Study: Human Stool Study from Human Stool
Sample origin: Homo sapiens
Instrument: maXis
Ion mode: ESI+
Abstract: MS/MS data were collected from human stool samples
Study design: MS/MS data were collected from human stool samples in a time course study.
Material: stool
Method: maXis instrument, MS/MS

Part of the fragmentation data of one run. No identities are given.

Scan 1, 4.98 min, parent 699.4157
133.0875, 100; 696.3792, 61; 177.1141, 59; 696.8824, 48; 697.3834, 30; 155.0714, 22; 331.1787, 16; 111.0459, 16; 221.1407, 14; 697.8854, 14; 243.1253, 13; 137.0615, 13; 287.1514, 9; 305.1600, 9

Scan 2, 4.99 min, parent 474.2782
182.0950, 100; 136.0888, 16; 474.2788, 12; 183.0974, 11; 170.0943, 7; 180.1046, 6

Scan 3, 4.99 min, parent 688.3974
133.0875, 100; 393.2157, 59; 177.1145, 57; 437.2408, 53; 305.1609, 44; 481.2699, 44; 349.1875, 43; 525.2962, 38; 261.1349, 35; 155.0737, 25; 243.1262, 21; 199.0970, 20; 217.1068, 20; 137.0617, 20

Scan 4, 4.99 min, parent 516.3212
180.1048, 100; 133.0872, 91; 124.0814, 50; 177.1146, 46; 514.2865, 32; 102.0702, 30; 168.1043, 30; 187.0768, 30; 389.2198, 28; 389.1336, 27; 155.0976, 26; 188.1106, 26; 131.0723, 24; 211.1048, 23

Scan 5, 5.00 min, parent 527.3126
180.1029, 100; 185.1293, 89; 133.0878, 46; 177.1142, 45; 157.1357, 37; 221.1366, 36; 144.0788, 36; 181.1055, 29; 284.1993, 24; 102.0689, 23; 365.1833, 23; 375.2025, 22; 120.0835, 21; 163.0394, 19

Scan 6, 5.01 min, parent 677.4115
133.0888, 100; 177.1154, 47; 155.0733, 17; 137.0623, 14; 111.0469, 13; 113.0618, 12; 199.0997, 11; 287.1544, 10; 283.1801, 9; 195.1273, 9; 243.1296, 9; 239.1545, 9; 175.0994, 9; 131.0739, 8

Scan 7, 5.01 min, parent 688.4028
133.0885, 100; 437.2443, 62; 481.2710, 57; 177.1156, 54; 525.3006, 46; 305.1635, 43; 393.2169, 41; 349.1904, 38; 261.1358, 32; 569.3276, 27; 217.1085, 26; 482.2785, 19; 438.2480, 17; 243.1254, 16

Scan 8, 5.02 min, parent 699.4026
699.3936, 100; 696.3846, 33; 696.8865, 24; 133.0890, 22; 697.3865, 16; 177.1151, 13; 481.2721, 10; 437.2451, 7; 349.1899, 7; 525.2999, 6; 393.2195, 5; 569.3290, 5; 697.8893, 5; 155.0729, 4

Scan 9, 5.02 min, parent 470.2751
345.1879, 100; 470.2741, 34; 344.1798, 32; 346.1906, 22; 166.0891, 21; 346.1359, 20; 180.1054, 15; 285.1655, 11; 156.0796, 8; 110.0737, 8; 182.0954, 7; 126.0940, 5; 152.0741, 5; 343.1719, 5

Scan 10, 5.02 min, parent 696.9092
133.0888, 100; 177.1154, 92; 349.1904, 36; 481.2714, 33; 525.2986, 31; 569.3271, 26; 437.2450, 25; 287.1546, 24; 305.1639, 23; 137.0625, 20; 155.0740, 20; 393.2157, 20; 261.1382, 17; 331.1836, 16

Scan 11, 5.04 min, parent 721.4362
133.0891, 100; 718.4015, 82; 718.9047, 73; 719.4067, 45; 177.1154, 40; 719.9068, 21; 243.1272, 15; 437.2458, 15; 331.1815, 15; 349.1910, 15; 393.2197, 15; 481.2729, 14; 287.1545, 13; 239.1532, 13

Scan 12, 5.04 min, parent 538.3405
133.0890, 100; 102.0699, 89; 177.1159, 43; 180.1050, 42; 124.0835, 37; 146.0953, 21; 155.1008, 20; 168.1077, 14; 356.2015, 13; 126.0904, 10; 229.0557, 9; 181.1085, 9; 166.0896, 9; 221.1436, 9

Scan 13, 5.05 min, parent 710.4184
133.0889, 100; 177.1154, 56; 437.2463, 39; 481.2752, 37; 393.2198, 36; 525.3010, 36; 349.1916, 35; 261.1362, 34; 305.1643, 34; 287.1549, 21; 217.1100, 18; 569.3249, 16; 155.0737, 16; 482.2811, 16

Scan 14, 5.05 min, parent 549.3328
133.0898, 100; 180.1050, 75; 177.1155, 50; 166.0906, 34; 144.0805, 33; 168.1065, 30; 206.1222, 27; 275.1809, 21; 303.1758, 20; 530.3019, 20; 275.1470, 19; 181.1083, 19; 134.0944, 17; 293.1996, 16

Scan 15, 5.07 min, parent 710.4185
133.0887, 100; 481.2750, 68; 437.2460, 57; 177.1164, 56; 393.2191, 54; 525.3003, 45; 349.1917, 38; 305.1637, 37; 569.3271, 30; 261.1365, 22; 217.1091, 19; 482.2763, 16; 287.1565, 16; 613.3574, 16

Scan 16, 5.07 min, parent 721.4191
721.4092, 100; 133.0892, 40; 718.4003, 36; 177.1162, 21; 718.9021, 20; 719.4034, 16; 437.2469, 9; 481.2743, 8; 525.3017, 8; 199.1023, 7; 719.9058, 7; 155.0747, 6; 111.0470, 6; 349.1928, 6

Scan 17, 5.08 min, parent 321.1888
150.0944, 100; 108.0836, 74; 136.0794, 65; 168.1056, 56; 178.0898, 42; 126.0946, 28; 196.1008, 27; 275.1800, 13; 151.0990, 11; 134.0993, 8; 109.0876, 8; 233.1696, 6; 137.0824, 6; 261.1653, 5

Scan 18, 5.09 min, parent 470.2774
345.1900, 100; 470.2769, 39; 346.1923, 23; 166.0900, 10; 180.1066, 8; 344.1823, 6; 285.1664, 6; 126.0947, 5

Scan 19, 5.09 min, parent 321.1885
108.0840, 100; 150.0950, 97; 136.0789, 93; 168.1061, 71; 178.0907, 53; 196.1007, 38; 126.0945, 30; 194.1228, 17; 169.1087, 16; 151.0988, 16; 180.1067, 15; 134.0986, 14; 179.0948, 12; 137.0837, 11

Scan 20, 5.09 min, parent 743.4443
740.4125, 100; 133.0883, 93; 740.9156, 68; 177.1159, 53; 741.4169, 52; 481.2755, 27; 741.9226, 22; 155.0741, 20; 349.1913, 15; 525.3013, 15; 375.2097, 15; 221.1425, 15; 437.2475, 15; 180.1063, 15

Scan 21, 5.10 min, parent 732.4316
133.0888, 100; 177.1159, 47; 481.2756, 42; 525.2998, 42; 349.1917, 36; 393.2181, 35; 305.1639, 33; 437.2470, 29; 569.3301, 27; 261.1367, 24; 155.0735, 22; 287.1564, 22; 331.1822, 19; 199.1017, 17

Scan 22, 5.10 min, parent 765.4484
133.0887, 100; 765.4371, 98; 177.1156, 54; 221.1424, 18; 762.4298, 17; 371.2365, 14; 762.9272, 13; 175.0987, 13; 375.2119, 13; 283.1816, 12; 763.4307, 12; 327.2046, 11; 393.2158, 11; 111.0478, 11

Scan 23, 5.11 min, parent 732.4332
133.0893, 100; 525.3018, 62; 481.2757, 62; 177.1160, 57; 437.2474, 54; 349.1924, 37; 569.3304, 37; 305.1647, 35; 393.2185, 34; 261.1376, 30; 287.1544, 21; 613.3561, 18; 243.1265, 18; 217.1113, 15

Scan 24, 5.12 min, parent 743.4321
743.4257, 100; 133.0894, 24; 740.4158, 22; 740.9163, 16; 177.1160, 13; 741.4186, 11; 481.2741, 6; 525.3013, 6; 741.9225, 6; 569.3291, 5; 437.2459, 4; 393.2217, 4; 199.1017, 4; 349.1910, 4

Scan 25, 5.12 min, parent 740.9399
133.0891, 100; 177.1160, 58; 525.3001, 29; 481.2735, 28; 569.3308, 25; 437.2435, 22; 349.1909, 22; 393.2230, 21; 287.1558, 20; 331.1820, 19; 243.1274, 18; 305.1660, 18; 155.0740, 16; 199.1016, 15

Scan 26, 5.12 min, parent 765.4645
133.0896, 100; 177.1164, 46; 762.9333, 32; 762.4305, 32; 763.4329, 22; 375.2100, 15; 243.1287, 14; 155.0739, 13; 349.1936, 13; 419.2375, 13; 221.1430, 12; 463.2651, 12; 134.0933, 11; 180.1069, 10

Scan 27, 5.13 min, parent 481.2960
133.0897, 100; 177.1168, 57; 137.0627, 46; 111.0470, 37; 180.1061, 36; 155.0752, 30; 360.1530, 25; 134.0896, 22; 168.1044, 20; 99.0467, 20; 155.0947, 16; 239.1517, 14; 109.0666, 14; 188.0744, 13

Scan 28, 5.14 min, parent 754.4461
133.0895, 100; 177.1160, 50; 525.3015, 33; 437.2466, 32; 481.2732, 28; 305.1645, 26; 569.3279, 26; 393.2188, 26; 349.1921, 25; 137.0620, 15; 261.1380, 15; 155.0739, 15; 613.3530, 14; 243.1276, 13

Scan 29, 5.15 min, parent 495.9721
133.0893, 100; 177.1156, 39; 184.0770, 35; 111.0468, 31; 137.0622, 26; 155.0736, 25; 113.0615, 18; 180.1054, 16; 195.1259, 15; 134.0942, 13; 239.1543, 12; 95.0518, 12; 243.1247, 12; 99.0475, 12

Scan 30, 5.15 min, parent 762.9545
133.0893, 100; 177.1157, 56; 481.2744, 37; 525.3013, 36; 393.2192, 31; 437.2482, 30; 287.1567, 25; 349.1918, 24; 569.3311, 23; 305.1664, 22; 261.1385, 17; 180.1074, 15; 613.3578, 13; 331.1811, 13

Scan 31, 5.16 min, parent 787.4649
133.0895, 100; 177.1157, 46; 155.0721, 15; 419.2394, 12; 784.4448, 12; 785.4476, 11; 175.1001, 11; 221.1426, 10; 507.2949, 9; 243.1290, 9; 375.2083, 9; 287.1573, 9; 463.2654, 9; 784.9441, 9

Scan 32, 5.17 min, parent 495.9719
133.0891, 100; 184.0781, 37; 111.0479, 33; 180.1067, 33; 177.1162, 31; 155.0728, 28; 137.0639, 21; 113.0627, 18; 243.1263, 14; 206.0863, 13; 134.0919, 13; 168.1034, 12; 175.1023, 11; 475.3729, 11

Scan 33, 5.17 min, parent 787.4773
133.0884, 100; 177.1161, 46; 784.4415, 42; 784.9446, 33; 785.4451, 17; 155.0740, 14; 525.3025, 14; 175.1006, 14; 569.3295, 11; 331.1852, 11; 243.1277, 11; 393.2178, 10; 785.9406, 10; 199.1012, 10

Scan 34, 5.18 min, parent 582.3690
133.0889, 100; 180.1053, 88; 295.0815, 77; 460.1620, 64; 102.0700, 53; 146.0955, 50; 124.0832, 49; 155.1000, 48; 181.1090, 42; 166.0901, 35; 373.1258, 34; 177.1158, 33; 126.0941, 32; 271.1129, 32

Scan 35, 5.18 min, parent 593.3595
133.0898, 100; 180.1048, 99; 177.1136, 79; 563.3349, 67; 303.1756, 63; 144.0797, 55; 438.2567, 55; 316.1277, 55; 470.2819, 41; 466.2422, 40; 168.1069, 35; 591.3311, 32; 345.1980, 30; 313.1625, 29

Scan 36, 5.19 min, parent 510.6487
133.0892, 100; 177.1160, 33; 137.0629, 27; 180.1062, 27; 111.0467, 19; 99.0467, 16; 199.1014, 12; 155.0738, 12; 113.0610, 11; 287.1543, 10; 195.1256, 10; 91.0503, 10; 135.0777, 9; 157.0915, 9

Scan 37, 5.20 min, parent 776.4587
133.0895, 100; 177.1159, 68; 481.2747, 54; 525.3004, 51; 437.2464, 38; 393.2194, 33; 305.1649, 33; 349.1934, 32; 569.3281, 28; 261.1375, 25; 217.1108, 20; 613.3547, 19; 155.0736, 16; 199.1015, 16

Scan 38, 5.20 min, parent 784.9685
133.0893, 100; 177.1162, 48; 481.2732, 37; 525.2991, 34; 437.2448, 28; 349.1931, 27; 393.2183, 23; 613.3583, 22; 569.3295, 21; 287.1541, 19; 305.1639, 16; 331.1844, 14; 419.2361, 13; 221.1432, 12

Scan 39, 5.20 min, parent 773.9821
133.0892, 100; 177.1165, 57; 393.2176, 36; 481.2762, 33; 437.2477, 31; 525.3011, 29; 569.3272, 24; 349.1923, 23; 305.1646, 17; 613.3531, 16; 375.2080, 15; 261.1356, 14; 287.1521, 14; 175.0998, 13

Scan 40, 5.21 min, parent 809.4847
133.0894, 100; 177.1163, 57; 806.4519, 19; 807.4658, 19; 806.9564, 17; 155.0729, 15; 481.2752, 13; 221.1432, 13; 287.1576, 12; 137.0624, 12; 175.0990, 11; 131.0733, 10; 415.2684, 10; 437.2493, 10

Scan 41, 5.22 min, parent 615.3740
133.0891, 100; 177.1166, 64; 144.0804, 42; 166.0941, 31; 180.1061, 27; 102.0698, 18; 221.1444, 15; 134.0939, 15; 188.1088, 13; 131.0724, 10; 155.1037, 10; 613.3591, 9; 469.2629, 9; 168.1051, 9

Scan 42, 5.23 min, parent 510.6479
133.0891, 100; 180.1062, 63; 137.0636, 31; 177.1156, 30; 111.0460, 20; 181.1056, 19; 155.0735, 17; 204.0659, 16; 166.0909, 14; 199.1039, 13; 126.0943, 13; 331.1866, 13; 131.0673, 12; 124.0840, 12

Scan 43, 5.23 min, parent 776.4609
133.0891, 100; 437.2485, 73; 177.1159, 61; 525.3024, 61; 481.2742, 55; 569.3303, 54; 393.2198, 51; 613.3571, 34; 180.1058, 34; 349.1929, 29; 305.1662, 29; 482.2835, 23; 137.0619, 21; 261.1360, 20

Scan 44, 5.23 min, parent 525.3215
133.0893, 100; 177.1158, 38; 180.1047, 24; 137.0632, 22; 113.0625, 19; 111.0466, 19; 155.0746, 18; 175.0992, 15; 102.0707, 13; 99.0472, 12; 199.1015, 11; 195.1284, 10; 134.0927, 10; 95.0521, 10

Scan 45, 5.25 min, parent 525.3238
133.0888, 100; 177.1161, 42; 180.1061, 33; 137.0632, 23; 111.0466, 19; 155.0740, 17; 113.0644, 17; 199.1012, 13; 175.0999, 10; 95.0521, 10; 99.0463, 9; 134.0929, 9; 91.0490, 9; 283.1809, 9

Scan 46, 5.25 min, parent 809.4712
809.4664, 100; 133.0890, 34; 177.1161, 16; 806.4553, 14; 806.9586, 12; 807.4609, 10; 569.3286, 9; 525.3017, 8; 437.2483, 7; 481.2739, 7; 175.0994, 6; 155.0740, 6; 613.3566, 6; 349.1924, 6

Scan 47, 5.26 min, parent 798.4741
133.0898, 100; 177.1159, 73; 481.2733, 50; 437.2486, 43; 525.3021, 38; 393.2195, 35; 569.3308, 34; 305.1629, 33; 349.1912, 32; 613.3588, 25; 261.1373, 18; 131.0723, 17; 155.0729, 16; 287.1537, 16

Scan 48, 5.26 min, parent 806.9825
133.0897, 100; 177.1160, 53; 481.2745, 17; 180.1071, 16; 155.0742, 15; 525.2985, 14; 175.1019, 13; 569.3298, 13; 375.2088, 12; 300.1619, 12; 199.1017, 11; 349.1920, 11; 221.1440, 11; 283.1823, 11

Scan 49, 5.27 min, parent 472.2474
180.1033, 100; 303.1724, 16; 347.1628, 14; 181.1057, 11; 168.0664, 7; 124.0768, 5

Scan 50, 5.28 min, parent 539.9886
133.0867, 100; 177.1123, 40; 155.0712, 24; 137.0604, 22; 111.0448, 22; 180.1017, 16; 131.0713, 11; 175.0971, 10; 113.0599, 10; 99.0459, 10; 134.0891, 9; 178.1170, 8; 239.1473, 8; 283.1777, 8

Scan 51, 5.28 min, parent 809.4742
133.0869, 100; 177.1129, 51; 221.1395, 14; 137.0605, 12; 134.0904, 11; 155.0709, 11; 131.0704, 11; 283.1754, 10; 331.1761, 9; 287.1524, 9; 199.0960, 9; 327.2017, 9; 175.0973, 8; 371.2280, 7

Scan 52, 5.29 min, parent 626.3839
468.2531, 100; 593.3366, 73; 344.1748, 46; 469.2560, 42; 594.3405, 28; 343.1664, 19; 301.1548, 13; 180.1021, 12; 345.1758, 10; 595.3414, 8; 329.1507, 7; 466.2343, 7; 470.2589, 6; 467.2392, 5

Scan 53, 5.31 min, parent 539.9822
133.0848, 100; 177.1101, 29; 180.1014, 26; 137.0568, 20; 155.0687, 17; 113.0595, 15; 175.0946, 15; 168.0993, 12; 91.0469, 11; 111.0431, 10; 124.0777, 10; 131.0686, 10; 134.0893, 10; 481.2586, 10

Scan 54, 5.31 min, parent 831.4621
831.4499, 100; 133.0850, 86; 177.1103, 63; 331.1730, 16; 175.0944, 14; 155.0691, 13; 221.1363, 12; 828.9478, 12; 243.1188, 11; 283.1701, 10; 828.4326, 10; 178.1152, 10; 113.0590, 9; 180.0997, 9

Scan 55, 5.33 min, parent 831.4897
133.0866, 100; 177.1122, 42; 221.1392, 14; 327.2008, 11; 371.2290, 11; 134.0874, 10; 113.0606, 10; 155.0715, 9; 131.0720, 9; 137.0580, 8; 175.0957, 8; 243.1252, 8; 331.1744, 8; 283.1784, 8

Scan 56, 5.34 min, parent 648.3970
180.1037, 100; 524.1859, 56; 133.0857, 50; 345.1700, 48; 303.1665, 40; 177.1107, 40; 146.0940, 39; 378.1786, 38; 629.2634, 36; 245.1272, 36; 377.1822, 36; 464.1944, 36; 399.1028, 35; 502.2568, 35

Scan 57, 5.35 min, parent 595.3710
470.2799, 100; 471.2796, 86; 345.1903, 82; 595.3655, 78; 346.1914, 42; 166.0892, 22; 344.1791, 22; 472.2800, 16; 126.0937, 11; 180.1047, 10; 303.1754, 8; 470.9922, 6; 343.1710, 6; 347.1923, 5

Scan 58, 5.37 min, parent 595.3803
470.2866, 100; 471.2865, 86; 345.1954, 81; 595.3748, 77; 346.1967, 40; 166.0918, 18; 472.2872, 13; 344.1841, 12; 180.1076, 10; 126.0955, 9; 303.1800, 6; 347.1986, 5; 470.9975, 5

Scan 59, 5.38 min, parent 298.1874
166.0911, 100; 285.1687, 100; 213.1445, 51; 212.1357, 44; 180.1076, 40; 126.0955, 39; 211.1298, 38; 225.1452, 34; 272.1596, 33; 152.0752, 32; 178.0921, 27; 271.1525, 26; 124.0804, 25; 286.1715, 24

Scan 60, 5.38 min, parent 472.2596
180.1079, 100; 347.1720, 16; 303.1796, 14; 181.1106, 14; 168.1063, 12; 168.0707, 7
